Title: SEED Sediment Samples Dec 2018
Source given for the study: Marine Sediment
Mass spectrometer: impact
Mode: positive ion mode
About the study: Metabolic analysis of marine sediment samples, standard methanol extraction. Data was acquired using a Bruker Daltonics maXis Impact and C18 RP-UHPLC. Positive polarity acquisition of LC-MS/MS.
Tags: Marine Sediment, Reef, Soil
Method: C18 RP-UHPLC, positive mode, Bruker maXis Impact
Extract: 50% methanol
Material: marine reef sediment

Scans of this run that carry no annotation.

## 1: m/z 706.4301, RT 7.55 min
{706.428, 999}; {307.262, 39}; {133.084, 14}; {226.950, 13}; {640.388, 10}; {644.000, 9}; {670.402, 9}; {89.059, 9}; {309.275, 8}; {684.408, 8}; {308.269, 7}; {177.113, 7}; {95.084, 6}; {640.891, 6}; {680.408, 6}; {81.070, 6}; {158.963, 5}; {640.037, 5}; {704.452, 5}

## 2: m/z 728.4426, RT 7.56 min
{728.442, 999}; {307.266, 37}; {89.059, 16}; {662.403, 15}; {133.084, 15}; {308.266, 15}; {255.231, 14}; {662.903, 13}; {663.411, 11}; {725.101, 8}; {177.111, 8}; {726.440, 7}; {256.236, 7}; {507.278, 7}; {216.920, 6}; {709.427, 6}; {724.445, 6}; {437.238, 6}; {724.772, 6}; {710.096, 5}; {90.976, 5}

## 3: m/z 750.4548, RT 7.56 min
{750.455, 999}; {684.417, 53}; {307.261, 48}; {684.913, 47}; {507.282, 21}; {226.949, 19}; {508.271, 18}; {685.414, 16}; {709.440, 14}; {216.917, 14}; {724.096, 11}; {81.072, 11}; {747.485, 10}; {89.060, 10}; {724.434, 10}; {714.939, 10}; {158.966, 9}; {706.415, 9}

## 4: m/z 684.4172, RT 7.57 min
{684.415, 999}; {307.263, 33}; {681.416, 16}; {133.086, 16}; {308.267, 14}; {648.884, 13}; {681.915, 13}; {507.276, 12}; {640.047, 12}; {309.274, 11}; {218.917, 10}; {665.734, 10}; {137.135, 9}; {177.112, 9}; {216.923, 9}; {618.873, 9}; {641.049, 9}; {227.203, 8}; {226.948, 8}; {640.711, 8}; {682.032, 7}; {682.421, 7}

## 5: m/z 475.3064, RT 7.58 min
{475.305, 999}; {200.949, 18}; {103.077, 17}

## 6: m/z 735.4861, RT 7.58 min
{735.486, 999}; {706.431, 12}; {706.928, 8}; {507.274, 6}

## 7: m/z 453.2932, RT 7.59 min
{453.292, 999}; {103.074, 9}; {377.217, 8}

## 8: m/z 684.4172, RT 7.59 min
{684.416, 999}; {255.232, 295}; {256.237, 56}; {307.268, 27}; {648.388, 25}; {636.384, 25}; {133.083, 25}; {89.057, 21}; {666.062, 19}; {158.963, 18}; {661.732, 18}; {682.416, 17}

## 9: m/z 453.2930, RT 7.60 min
{453.293, 999}

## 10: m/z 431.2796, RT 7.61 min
{431.279, 999}; {90.977, 39}; {158.962, 28}; {103.074, 27}; {147.103, 14}

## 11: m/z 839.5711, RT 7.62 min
{839.570, 999}; {772.470, 14}; {772.971, 11}; {226.953, 6}

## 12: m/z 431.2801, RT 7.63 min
{431.279, 999}; {90.975, 112}; {158.964, 91}; {226.953, 89}; {311.290, 67}; {429.229, 48}

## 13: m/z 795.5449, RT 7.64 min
{795.544, 999}; {794.484, 28}; {794.981, 18}

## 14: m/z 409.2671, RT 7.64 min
{409.266, 999}

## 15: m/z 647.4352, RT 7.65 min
{647.431, 999}; {645.410, 144}; {645.899, 118}; {602.701, 93}; {226.951, 69}; {580.358, 62}; {644.368, 56}; {603.025, 51}

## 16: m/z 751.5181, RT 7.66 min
{751.519, 999}; {750.454, 22}; {750.959, 17}

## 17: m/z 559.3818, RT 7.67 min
{559.382, 999}; {283.267, 34}; {90.978, 33}; {216.923, 31}; {158.960, 27}

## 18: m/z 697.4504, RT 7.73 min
{697.449, 999}; {694.432, 347}; {694.930, 241}; {695.431, 156}; {283.262, 37}; {695.935, 36}; {226.952, 35}; {281.243, 29}; {232.909, 23}; {200.954, 22}; {218.919, 20}; {655.385, 18}; {158.962, 18}; {216.917, 16}; {626.047, 15}; {626.368, 15}; {177.112, 14}

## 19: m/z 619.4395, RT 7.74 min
{619.439, 999}; {540.007, 42}; {477.989, 17}; {558.016, 14}; {475.993, 10}; {393.968, 8}; {455.989, 7}; {413.977, 6}; {415.973, 6}

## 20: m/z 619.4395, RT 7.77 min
{619.439, 999}; {540.006, 62}; {477.989, 26}; {558.016, 22}; {475.995, 17}; {393.972, 14}; {455.990, 10}; {413.977, 8}; {415.972, 8}; {331.953, 7}; {351.958, 6}; {289.944, 5}; {541.007, 5}

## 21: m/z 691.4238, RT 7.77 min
{691.424, 999}; {226.948, 26}; {216.924, 23}; {352.894, 21}; {158.965, 20}; {620.445, 17}; {626.042, 15}; {621.449, 15}; {688.911, 14}; {232.914, 13}; {437.206, 11}; {688.399, 11}; {352.932, 11}; {689.905, 11}

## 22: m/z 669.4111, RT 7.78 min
{669.411, 999}; {200.951, 28}; {307.262, 23}; {667.442, 19}; {133.085, 9}; {626.376, 9}; {283.263, 8}; {626.042, 7}; {666.432, 7}; {626.708, 7}; {308.265, 6}; {166.090, 6}; {192.925, 5}; {622.036, 5}; {226.954, 5}; {479.334, 5}

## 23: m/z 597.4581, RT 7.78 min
{200.950, 999}; {552.660, 389}; {309.277, 296}; {526.333, 233}; {158.967, 190}; {595.367, 190}

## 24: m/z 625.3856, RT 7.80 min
{622.029, 999}; {625.385, 944}; {623.032, 254}; {540.007, 109}; {477.991, 53}; {558.015, 42}; {393.973, 34}; {475.993, 26}; {455.987, 24}; {541.011, 22}; {331.954, 21}

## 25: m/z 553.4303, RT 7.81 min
{103.075, 999}; {89.062, 617}; {216.922, 547}; {90.977, 537}; {177.114, 471}; {309.277, 471}; {226.950, 419}; {128.954, 391}; {550.632, 391}; {147.101, 368}

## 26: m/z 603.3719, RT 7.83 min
{603.372, 999}; {307.265, 17}

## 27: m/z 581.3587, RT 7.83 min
{581.359, 999}; {307.262, 17}

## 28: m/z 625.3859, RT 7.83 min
{622.029, 999}; {623.032, 234}; {540.007, 110}; {625.385, 91}; {477.991, 48}; {558.021, 40}; {475.995, 37}; {559.344, 31}; {541.013, 27}; {455.989, 25}; {393.970, 24}

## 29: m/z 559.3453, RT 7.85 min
{559.345, 999}; {307.263, 11}

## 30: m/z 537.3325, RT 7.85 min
{537.332, 999}; {307.263, 19}; {81.070, 6}
